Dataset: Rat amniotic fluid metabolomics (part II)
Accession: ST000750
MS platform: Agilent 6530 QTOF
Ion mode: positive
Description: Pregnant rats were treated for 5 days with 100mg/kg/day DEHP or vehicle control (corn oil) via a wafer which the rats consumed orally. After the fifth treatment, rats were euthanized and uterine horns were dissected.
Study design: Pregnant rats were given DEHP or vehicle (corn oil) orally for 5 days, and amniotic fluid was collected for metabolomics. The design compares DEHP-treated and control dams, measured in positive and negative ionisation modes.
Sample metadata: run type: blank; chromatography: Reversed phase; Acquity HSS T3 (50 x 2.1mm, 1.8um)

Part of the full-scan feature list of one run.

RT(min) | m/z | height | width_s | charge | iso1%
22.91 | 876.543 | 9.2e3 | 5 | - | -
22.91 | 878.553 | 7.8e3 | 6 | 1 | 57
22.91 | 868.550 | 7.8e3 | 4 | 1 | 60
22.91 | 461.357 | 7.8e3 | 11 | 1 | 34
22.91 | 419.343 | 6.2e3 | 5 | - | -
22.91 | 850.528 | 6.2e3 | 10 | 1 | 60
22.91 | 735.525 | 6.1e3 | 3 | - | -
22.91 | 643.436 | 5.9e3 | 8 | - | -
22.91 | 501.368 | 5.6e3 | 3 | - | -
22.91 | 265.251 | 5.5e3 | 4 | - | -
22.91 | 504.372 | 5.2e3 | 4 | - | -
22.91 | 692.492 | 5.1e3 | 5 | 1 | 65
22.91 | 453.334 | 5.1e3 | 6 | - | -
22.91 | 530.369 | 4.9e3 | 4 | - | -
22.91 | 646.447 | 4.3e3 | 2 | - | -
22.91 | 621.466 | 4.2e3 | 4 | - | -
22.91 | 831.549 | 4.1e3 | 7 | - | -
22.91 | 886.565 | 4.0e3 | 4 | - | -
22.91 | 769.558 | 3.9e3 | 4 | 1 | 64
22.91 | 815.560 | 3.8e3 | 8 | - | -
22.91 | 661.470 | 3.6e3 | 8 | - | -
22.91 | 455.345 | 3.5e3 | 6 | - | -
22.91 | 688.459 | 3.4e3 | 8 | - | -
22.91 | 669.459 | 3.4e3 | 6 | - | -
22.91 | 317.248 | 2.4e4 | 3 | - | -
22.91 | 378.207 | 1.7e4 | 5 | 1 | 32
22.91 | 567.409 | 1.5e4 | 3 | 1 | 35
22.91 | 625.445 | 1.5e4 | 3 | 1 | 40
22.91 | 854.552 | 1.3e4 | 4 | 1 | 50
22.91 | 477.363 | 1.2e4 | 4 | 1 | 34
22.91 | 383.311 | 1.1e4 | 4 | - | -
22.91 | 520.387 | 8.3e3 | 5 | - | -
22.91 | 648.468 | 7.6e3 | 2 | - | -
22.91 | 251.198 | 5.6e3 | 5 | - | -
22.91 | 601.439 | 5.5e3 | 2 | - | -
22.91 | 305.244 | 5.3e3 | 6 | - | -
22.91 | 640.464 | 4.9e3 | 6 | - | -
22.91 | 606.451 | 4.8e3 | 5 | - | -
22.91 | 744.488 | 4.7e3 | 3 | - | -
22.91 | 892.550 | 4.6e3 | 6 | 1 | 65
22.91 | 832.564 | 4.4e3 | 6 | 1 | 62
22.91 | 687.454 | 4.4e3 | 5 | - | -
22.91 | 443.340 | 4.1e3 | 3 | - | -
22.91 | 506.370 | 4.1e3 | 5 | - | -
22.91 | 657.456 | 4.0e3 | 9 | - | -
22.91 | 898.578 | 4.0e3 | 7 | - | -
22.91 | 874.564 | 3.7e3 | 12 | 1 | 59
22.91 | 428.338 | 3.7e3 | 2 | - | -
22.91 | 871.572 | 3.4e3 | 6 | - | -
22.91 | 304.262 | 3.4e3 | 3 | - | -
22.91 | 353.238 | 3.3e3 | 6 | - | -
22.91 | 896.566 | 3.3e3 | 11 | - | -
22.92 | 339.186 | 2.2e4 | 6 | - | -
22.92 | 324.235 | 1.5e4 | 3 | - | -
22.92 | 367.221 | 1.4e4 | 5 | - | -
22.92 | 880.566 | 7.2e3 | 6 | 1 | 59
22.92 | 609.432 | 6.7e3 | 8 | - | -
22.92 | 384.206 | 6.7e3 | 6 | 1 | 33
22.92 | 608.441 | 6.6e3 | 7 | - | -
22.92 | 368.213 | 5.8e3 | 8 | - | -
22.92 | 834.533 | 5.5e3 | 9 | 1 | 60
22.92 | 399.254 | 4.9e3 | 2 | - | -
22.92 | 882.578 | 4.8e3 | 7 | 1 | 63
22.92 | 655.447 | 4.7e3 | 9 | - | -
22.92 | 433.351 | 4.1e3 | 5 | - | -
22.92 | 429.329 | 3.4e3 | 4 | - | -
22.93 | 645.439 | 7.5e3 | 6 | - | -
22.93 | 644.443 | 5.1e3 | 6 | - | -
22.93 | 584.262 | 4.8e3 | 10 | - | -
22.93 | 614.274 | 4.3e3 | 6 | - | -
22.93 | 499.359 | 3.6e3 | 8 | - | -
22.93 | 671.460 | 3.4e3 | 7 | - | -
22.93 | 596.458 | 3.3e3 | 4 | - | -
22.93 | 71.086 | 3.3e3 | 6 | - | -
22.94 | 495.401 | 2.1e4 | 4 | - | -
22.94 | 638.492 | 1.6e4 | 6 | - | -
22.94 | 653.464 | 1.4e4 | 2 | - | -
22.94 | 293.247 | 1.2e4 | 4 | - | -
22.94 | 806.549 | 6.4e3 | 5 | - | -
22.94 | 481.351 | 4.8e3 | 6 | - | -
22.94 | 161.109 | 4.7e3 | 3 | - | -
22.94 | 436.805 | 3.8e3 | 2 | - | -
22.95 | 371.228 | 1.5e4 | 3 | - | -
22.95 | 181.623 | 1.0e4 | 4 | - | -
22.95 | 389.201 | 5.4e3 | 4 | - | -
22.95 | 349.271 | 5.2e3 | 5 | - | -
22.95 | 295.680 | 4.9e3 | 3 | - | -
22.95 | 481.357 | 3.9e3 | 3 | - | -
22.95 | 290.201 | 3.5e3 | 7 | - | -
22.96 | 497.362 | 2.1e4 | 10 | 1 | 36
22.96 | 726.475 | 3.6e3 | 6 | 1 | 65
22.97 | 489.341 | 1.1e4 | 7 | - | -
22.97 | 600.467 | 1.1e4 | 9 | - | -
22.97 | 505.395 | 4.9e3 | 5 | - | -
22.97 | 336.221 | 4.2e3 | 13 | - | -
22.97 | 267.179 | 3.8e3 | 4 | - | -
22.97 | 379.284 | 3.6e3 | 6 | - | -
22.97 | 768.520 | 3.4e3 | 4 | - | -
22.98 | 213.640 | 5.6e3 | 6 | - | -
22.98 | 295.211 | 4.3e3 | 4 | - | -
22.99 | 409.240 | 1.6e4 | 3 | - | -
22.99 | 531.359 | 4.0e3 | 3 | 1 | 46
22.99 | 468.368 | 3.8e3 | 3 | - | -
22.99 | 548.425 | 3.6e3 | 9 | - | -
22.99 | 127.981 | 3.5e3 | 5 | - | -
23.00 | 309.211 | 1.8e4 | 3 | 1 | 22
23.00 | 350.239 | 1.5e4 | 4 | - | -
23.00 | 547.430 | 9.3e3 | 12 | - | -
23.00 | 351.270 | 6.4e3 | 3 | - | -
23.00 | 175.621 | 4.3e3 | 3 | - | -
23.00 | 628.423 | 4.2e3 | 4 | - | -
23.01 | 279.231 | 1.8e4 | 15 | 1 | 25
23.01 | 358.308 | 1.7e4 | 3 | 1 | 29
23.01 | 575.456 | 1.3e4 | 9 | 1 | 39
23.01 | 336.326 | 1.3e4 | 3 | - | -
23.01 | 445.363 | 7.8e3 | 6 | - | -
23.01 | 174.117 | 4.9e3 | 3 | - | -
23.01 | 154.102 | 4.1e3 | 3 | - | -
23.01 | 507.344 | 3.9e3 | 3 | - | -
23.01 | 337.321 | 3.9e3 | 4 | - | -
23.01 | 347.227 | 2.0e4 | 3 | 1 | 24
23.01 | 451.376 | 1.7e4 | 7 | 1 | 34
23.01 | 639.462 | 1.3e4 | 11 | - | -
23.01 | 812.542 | 1.3e4 | 4 | 1 | 55
23.01 | 559.419 | 1.2e4 | 5 | 1 | 39
23.01 | 649.418 | 9.4e3 | 9 | 1 | 59
23.01 | 365.203 | 9.1e3 | 2 | - | -
23.01 | 269.247 | 8.4e3 | 4 | - | -
23.01 | 251.201 | 8.3e3 | 4 | - | -
23.01 | 790.557 | 7.9e3 | 4 | 1 | 50
23.01 | 391.356 | 6.4e3 | 3 | - | -
23.01 | 540.366 | 6.1e3 | 4 | 2 | 46
23.01 | 174.618 | 5.0e3 | 3 | - | -
23.01 | 405.368 | 4.5e3 | 8 | - | -
23.02 | 433.365 | 1.0e4 | 5 | 1 | 33
23.02 | 297.243 | 9.4e3 | 5 | - | -
23.02 | 523.425 | 6.0e3 | 4 | - | -
23.03 | 317.224 | 2.5e4 | 6 | 2 | 43
23.03 | 651.415 | 2.5e4 | 6 | 1 | 44
23.03 | 644.414 | 1.3e4 | 6 | - | -
23.03 | 496.340 | 9.6e3 | 8 | - | -
23.03 | 474.356 | 8.1e3 | 4 | - | -
23.03 | 522.416 | 5.8e3 | 4 | - | -
23.03 | 881.604 | 3.5e3 | 4 | - | -
23.04 | 421.365 | 1.8e4 | 3 | - | -
23.04 | 537.409 | 6.7e3 | 4 | 1 | 41
23.04 | 655.430 | 5.8e3 | 5 | - | -
23.04 | 315.252 | 4.6e3 | 2 | - | -
23.04 | 837.576 | 4.1e3 | 2 | - | -
23.04 | 647.439 | 3.4e3 | 3 | - | -
23.05 | 141.961 | 9.2e3 | 63 | - | -
23.05 | 485.359 | 6.1e3 | 7 | 1 | 33
23.05 | 127.968 | 4.5e3 | 5 | - | -
23.06 | 167.014 | 1.3e4 | 7 | - | -
23.06 | 535.381 | 4.4e3 | 3 | - | -
23.06 | 463.370 | 4.2e3 | 4 | - | -
23.06 | 360.291 | 6.8e3 | 3 | - | -
23.06 | 494.360 | 5.0e3 | 4 | - | -
23.06 | 488.351 | 4.8e3 | 3 | 2 | 49
23.06 | 661.473 | 3.3e3 | 4 | - | -
23.07 | 74.097 | 2.4e4 | 4 | - | -
23.07 | 493.210 | 2.3e4 | 3 | 1 | 29
23.07 | 149.023 | 2.2e4 | 3 | - | -
23.07 | 235.632 | 2.1e4 | 3 | 2 | 34
23.07 | 410.258 | 1.9e4 | 3 | 2 | 56
23.07 | 386.247 | 1.7e4 | 2 | 2 | 55
23.07 | 512.363 | 1.3e4 | 3 | 2 | 58
23.07 | 57.071 | 1.2e4 | 3 | - | -
23.07 | 113.132 | 1.2e4 | 3 | - | -
23.07 | 279.160 | 1.1e4 | 3 | - | -
23.07 | 422.329 | 9.3e3 | 3 | - | -
23.07 | 518.233 | 8.0e3 | 3 | - | -
23.07 | 783.571 | 6.4e3 | 4 | - | -
23.07 | 863.629 | 5.0e3 | 4 | - | -
23.07 | 823.576 | 4.8e3 | 3 | - | -
23.07 | 335.228 | 4.5e3 | 2 | - | -
23.07 | 261.149 | 4.3e3 | 3 | - | -
23.07 | 200.085 | 4.2e3 | 3 | - | -
23.07 | 788.549 | 4.2e3 | 5 | 1 | 55
23.08 | 71.086 | 2.0e4 | 3 | - | -
23.08 | 358.133 | 1.6e4 | 3 | 1 | 20
23.08 | 464.373 | 1.6e4 | 4 | 1 | 41
23.08 | 429.243 | 1.5e4 | 3 | 1 | 30
23.08 | 513.366 | 8.7e3 | 3 | 1 | 27
23.08 | 397.297 | 4.1e3 | 3 | - | -
23.08 | 707.491 | 3.6e3 | 3 | - | -
23.08 | 843.596 | 3.3e3 | 3 | - | -
23.09 | 842.582 | 3.9e3 | 5 | - | -
23.09 | 866.593 | 3.4e3 | 5 | 1 | 62
23.09 | 613.894 | 3.3e3 | 3 | - | -
23.10 | 569.418 | 2.2e4 | 4 | 1 | 39
23.10 | 374.247 | 1.4e4 | 2 | 2 | 50
23.10 | 477.381 | 6.6e3 | 10 | - | -
23.10 | 814.561 | 6.5e3 | 6 | - | -
23.11 | 338.237 | 2.5e4 | 3 | 2 | 52
23.11 | 287.236 | 2.0e4 | 4 | 1 | 25
23.11 | 418.758 | 1.2e4 | 4 | - | -
23.11 | 199.169 | 1.2e4 | 4 | - | -
23.11 | 499.376 | 9.6e3 | 12 | 1 | 39
23.11 | 535.373 | 7.6e3 | 3 | - | -
23.11 | 181.154 | 7.2e3 | 3 | - | -
23.11 | 780.550 | 6.4e3 | 4 | 1 | 52
23.11 | 816.561 | 3.4e3 | 13 | - | -
23.11 | 772.546 | 6.2e3 | 13 | 1 | 49
23.11 | 474.362 | 4.9e3 | 8 | - | -
23.11 | 551.417 | 4.4e3 | 4 | - | -
23.11 | 447.372 | 4.4e3 | 5 | - | -
23.12 | 475.374 | 1.4e4 | 5 | - | -
23.12 | 548.383 | 1.0e4 | 3 | - | -
23.12 | 550.393 | 8.0e3 | 3 | - | -
23.12 | 401.341 | 6.3e3 | 3 | - | -
23.12 | 463.369 | 5.1e3 | 5 | - | -
23.12 | 522.413 | 4.9e3 | 4 | - | -
23.13 | 756.552 | 1.8e4 | 3 | 1 | 51
23.13 | 423.323 | 1.4e4 | 2 | - | -
23.13 | 326.237 | 1.1e4 | 2 | 2 | 57
23.13 | 559.424 | 5.4e3 | 3 | - | -
23.13 | 355.217 | 4.0e3 | 5 | - | -
23.13 | 185.110 | 3.6e3 | 13 | - | -
23.13 | 844.562 | 3.5e3 | 4 | - | -
23.14 | 318.233 | 2.3e4 | 3 | 2 | 41
23.14 | 653.424 | 1.9e4 | 12 | 1 | 42
23.14 | 340.214 | 9.6e3 | 3 | - | -
23.14 | 282.255 | 9.0e3 | 6 | 1 | 18
23.14 | 646.432 | 7.2e3 | 6 | 1 | 67
23.14 | 245.225 | 4.5e3 | 3 | - | -
23.14 | 367.334 | 4.0e3 | 7 | - | -
23.15 | 263.237 | 1.9e4 | 3 | 1 | 22
23.15 | 538.423 | 1.7e4 | 3 | - | -
23.15 | 299.258 | 1.4e4 | 7 | 1 | 25
23.15 | 503.402 | 6.7e3 | 6 | 1 | 40
23.15 | 778.537 | 3.9e3 | 5 | 1 | 56
23.16 | 309.244 | 1.6e4 | 2 | 2 | 44
23.16 | 523.431 | 9.4e3 | 3 | - | -
23.16 | 485.362 | 4.9e3 | 8 | 1 | 34
23.16 | 127.958 | 4.3e3 | 6 | - | -
23.16 | 505.417 | 3.3e3 | 5 | - | -
23.16 | 483.346 | 1.8e4 | 3 | 1 | 33
23.16 | 561.413 | 1.7e4 | 3 | - | -
23.16 | 560.408 | 1.5e4 | 2 | - | -
23.16 | 525.392 | 1.3e4 | 8 | 1 | 43
23.16 | 541.373 | 1.0e4 | 4 | - | -
23.16 | 838.558 | 7.8e3 | 7 | 1 | 46
23.16 | 794.533 | 7.2e3 | 6 | 1 | 54
23.16 | 562.424 | 6.7e3 | 6 | - | -
23.16 | 810.534 | 6.0e3 | 3 | 1 | 61
23.16 | 882.581 | 5.0e3 | 4 | 1 | 65
23.16 | 515.358 | 4.4e3 | 7 | - | -
23.16 | 491.356 | 4.3e3 | 6 | - | -
23.17 | 613.428 | 2.3e4 | 3 | 1 | 48
23.17 | 382.228 | 2.3e4 | 4 | 1 | 28
23.17 | 575.467 | 1.8e4 | 5 | 1 | 41
23.17 | 601.478 | 1.7e4 | 10 | 1 | 45
23.17 | 856.566 | 1.3e4 | 3 | 1 | 45
23.17 | 369.233 | 1.3e4 | 3 | 1 | 26
23.17 | 329.243 | 1.2e4 | 3 | 1 | 22
23.17 | 639.457 | 1.2e4 | 3 | 1 | 48
23.17 | 836.544 | 1.1e4 | 3 | 1 | 52
23.17 | 629.475 | 1.1e4 | 2 | - | -
23.17 | 417.751 | 1.0e4 | 5 | 2 | 51
23.17 | 929.718 | 1.0e4 | 3 | 1 | 54
23.17 | 880.564 | 9.8e3 | 3 | 1 | 52
23.17 | 421.254 | 8.1e3 | 3 | - | -
23.17 | 427.251 | 8.1e3 | 4 | - | -
23.17 | 834.548 | 7.9e3 | 4 | 1 | 54
23.17 | 862.558 | 7.4e3 | 3 | 1 | 66
23.17 | 868.549 | 7.3e3 | 3 | 1 | 56
23.17 | 380.226 | 7.0e3 | 3 | - | -
23.17 | 864.569 | 6.8e3 | 4 | 1 | 54
23.17 | 501.386 | 6.7e3 | 7 | - | -
23.17 | 840.573 | 6.6e3 | 4 | 1 | 67
23.17 | 657.437 | 6.4e3 | 7 | 1 | 53
23.17 | 355.249 | 6.2e3 | 2 | 1 | 25
23.17 | 557.450 | 5.7e3 | 4 | - | -
23.17 | 444.258 | 5.3e3 | 3 | - | -
23.17 | 878.551 | 5.0e3 | 3 | 1 | 53
23.17 | 842.557 | 4.9e3 | 3 | 1 | 61
23.17 | 567.410 | 4.7e3 | 4 | - | -
23.17 | 453.336 | 4.7e3 | 5 | - | -
23.17 | 852.546 | 4.4e3 | 3 | 1 | 60
23.17 | 327.222 | 4.3e3 | 3 | - | -
23.17 | 487.372 | 4.0e3 | 6 | - | -
23.17 | 312.326 | 4.0e3 | 2 | - | -
23.17 | 771.529 | 4.0e3 | 3 | - | -
23.17 | 380.293 | 3.9e3 | 4 | - | -
23.17 | 806.541 | 3.9e3 | 6 | - | -
23.17 | 304.255 | 3.8e3 | 4 | - | -
23.17 | 808.551 | 3.6e3 | 4 | 1 | 62
23.17 | 957.672 | 3.6e3 | 3 | 1 | 62
23.17 | 439.278 | 3.5e3 | 3 | - | -
23.17 | 411.248 | 3.4e3 | 3 | - | -
23.17 | 896.571 | 3.3e3 | 4 | - | -
23.18 | 571.433 | 1.4e4 | 4 | 1 | 35
23.18 | 586.421 | 1.0e4 | 3 | - | -
23.18 | 587.425 | 8.7e3 | 5 | 1 | 38
23.18 | 203.143 | 6.7e3 | 4 | - | -
23.18 | 647.455 | 6.2e3 | 3 | - | -
23.18 | 447.379 | 4.7e3 | 5 | - | -
23.18 | 611.438 | 3.8e3 | 5 | - | -
23.18 | 162.117 | 3.7e3 | 4 | - | -
23.18 | 455.346 | 3.5e3 | 5 | - | -
23.19 | 790.559 | 1.9e4 | 4 | 1 | 51
23.19 | 414.757 | 4.8e3 | 2 | - | -
23.19 | 408.257 | 4.4e3 | 5 | - | -
23.19 | 590.446 | 3.5e3 | 3 | - | -
23.19 | 405.749 | 3.5e3 | 2 | - | -
23.20 | 564.438 | 1.0e4 | 4 | 1 | 47
23.20 | 421.325 | 8.1e3 | 3 | - | -
23.21 | 548.893 | 4.7e3 | 2 | - | -
23.21 | 623.218 | 3.4e3 | 4 | - | -
23.21 | 345.279 | 9.3e3 | 3 | - | -
23.21 | 705.004 | 5.5e3 | 5 | 1 | 52
23.21 | 705.514 | 5.2e3 | 5 | - | -
23.21 | 311.106 | 4.9e3 | 4 | - | -
23.21 | 192.117 | 4.6e3 | 3 | - | -
23.21 | 683.242 | 3.5e3 | 4 | - | -
23.22 | 583.754 | 2.3e4 | 3 | - | -
23.22 | 631.278 | 1.1e4 | 4 | - | -
23.22 | 913.414 | 9.0e3 | 3 | - | -
23.22 | 342.125 | 8.9e3 | 4 | 2 | 46
23.22 | 614.772 | 8.5e3 | 3 | - | -
23.22 | 793.535 | 8.5e3 | 3 | 2 | 89
23.22 | 635.248 | 7.1e3 | 4 | 1 | 43
23.22 | 641.208 | 5.6e3 | 4 | 1 | 49
23.22 | 494.228 | 5.4e3 | 5 | - | -
23.22 | 697.882 | 5.0e3 | 2 | 2 | 91
23.22 | 397.753 | 4.4e3 | 3 | 2 | 60
23.22 | 478.330 | 4.4e3 | 3 | - | -
23.22 | 881.390 | 4.4e3 | 3 | - | -
23.22 | 858.534 | 4.2e3 | 2 | - | -
23.22 | 660.556 | 4.2e3 | 3 | - | -
23.22 | 675.303 | 4.1e3 | 5 | 1 | 52
23.22 | 899.398 | 3.4e3 | 3 | - | -
23.23 | 607.253 | 2.3e4 | 5 | 1 | 38
23.23 | 707.328 | 2.2e4 | 4 | 1 | 45
23.23 | 721.308 | 1.9e4 | 5 | 1 | 44
23.23 | 315.134 | 1.8e4 | 4 | 1 | 27
23.23 | 659.271 | 1.4e4 | 4 | 1 | 44
23.23 | 413.168 | 1.2e4 | 4 | 1 | 27
23.23 | 575.924 | 1.1e4 | 2 | - | -
23.23 | 285.123 | 9.6e3 | 4 | 1 | 18
23.23 | 342.122 | 9.4e3 | 4 | 2 | 43
23.23 | 321.122 | 8.1e3 | 4 | 1 | 25
23.23 | 283.108 | 7.5e3 | 4 | - | -
23.23 | 369.145 | 5.0e3 | 5 | - | -
23.23 | 492.215 | 4.8e3 | 5 | 1 | 53
23.23 | 599.260 | 4.7e3 | 4 | - | -
23.23 | 595.440 | 4.7e3 | 10 | - | -
23.23 | 351.132 | 4.4e3 | 6 | - | -
23.23 | 329.150 | 4.3e3 | 4 | - | -
23.23 | 643.438 | 4.0e3 | 4 | - | -
23.23 | 284.115 | 3.8e3 | 4 | - | -
23.23 | 940.557 | 3.5e3 | 2 | - | -
23.23 | 644.442 | 3.5e3 | 4 | - | -
23.24 | 422.294 | 2.3e4 | 3 | - | -
23.24 | 209.161 | 1.3e4 | 3 | 2 | 30
23.24 | 394.262 | 9.5e3 | 4 | - | -
23.24 | 697.653 | 5.5e3 | 2 | 1 | 52
23.24 | 683.641 | 5.2e3 | 3 | - | -
23.24 | 396.257 | 5.0e3 | 4 | - | -
23.24 | 433.262 | 4.9e3 | 4 | - | -
23.24 | 383.397 | 4.2e3 | 4 | - | -
23.25 | 324.325 | 1.6e4 | 3 | 1 | 26
23.25 | 349.241 | 1.2e4 | 4 | 1 | 25
23.25 | 346.307 | 1.1e4 | 3 | - | -
23.25 | 440.262 | 4.6e3 | 6 | - | -
23.25 | 599.924 | 3.9e3 | 4 | - | -
23.26 | 547.431 | 5.3e3 | 6 | 1 | 45
23.26 | 587.925 | 3.9e3 | 3 | - | -
23.26 | 669.491 | 1.6e4 | 3 | 1 | 44
23.26 | 343.234 | 1.6e4 | 3 | 2 | 37
23.26 | 780.554 | 1.4e4 | 10 | 1 | 53
23.26 | 441.332 | 8.7e3 | 2 | - | -
23.26 | 435.377 | 4.7e3 | 4 | - | -
23.27 | 838.554 | 1.0e4 | 10 | 1 | 53
23.27 | 860.541 | 8.1e3 | 5 | 1 | 51
23.27 | 580.442 | 5.2e3 | 3 | - | -
23.27 | 829.539 | 3.8e3 | 6 | 2 | 91
23.28 | 836.540 | 1.0e4 | 4 | 1 | 63
23.28 | 367.261 | 7.6e3 | 2 | - | -
23.28 | 840.568 | 7.1e3 | 8 | - | -
23.28 | 439.748 | 4.4e3 | 3 | - | -
23.28 | 882.532 | 3.8e3 | 8 | 1 | 63
23.28 | 433.364 | 3.6e3 | 4 | - | -
23.29 | 419.262 | 2.6e4 | 11 | - | -
23.29 | 527.407 | 7.1e3 | 13 | 1 | 38
23.30 | 180.117 | 2.4e4 | 3 | 2 | 24
23.30 | 459.346 | 1.1e4 | 3 | 1 | 29
23.30 | 612.434 | 3.3e3 | 7 | - | -
23.31 | 590.452 | 1.2e4 | 4 | 1 | 55
23.31 | 782.567 | 1.2e4 | 14 | 1 | 47
23.31 | 830.546 | 4.7e3 | 7 | - | -
23.31 | 815.561 | 4.0e3 | 14 | - | -
23.31 | 664.441 | 3.7e3 | 3 | 2 | 87
23.31 | 816.571 | 7.1e3 | 9 | - | -
23.31 | 772.550 | 5.1e3 | 8 | - | -
23.31 | 642.428 | 4.7e3 | 3 | 2 | 86
23.31 | 314.704 | 4.6e3 | 4 | - | -
23.31 | 579.475 | 4.0e3 | 7 | - | -
23.31 | 606.449 | 3.7e3 | 4 | - | -
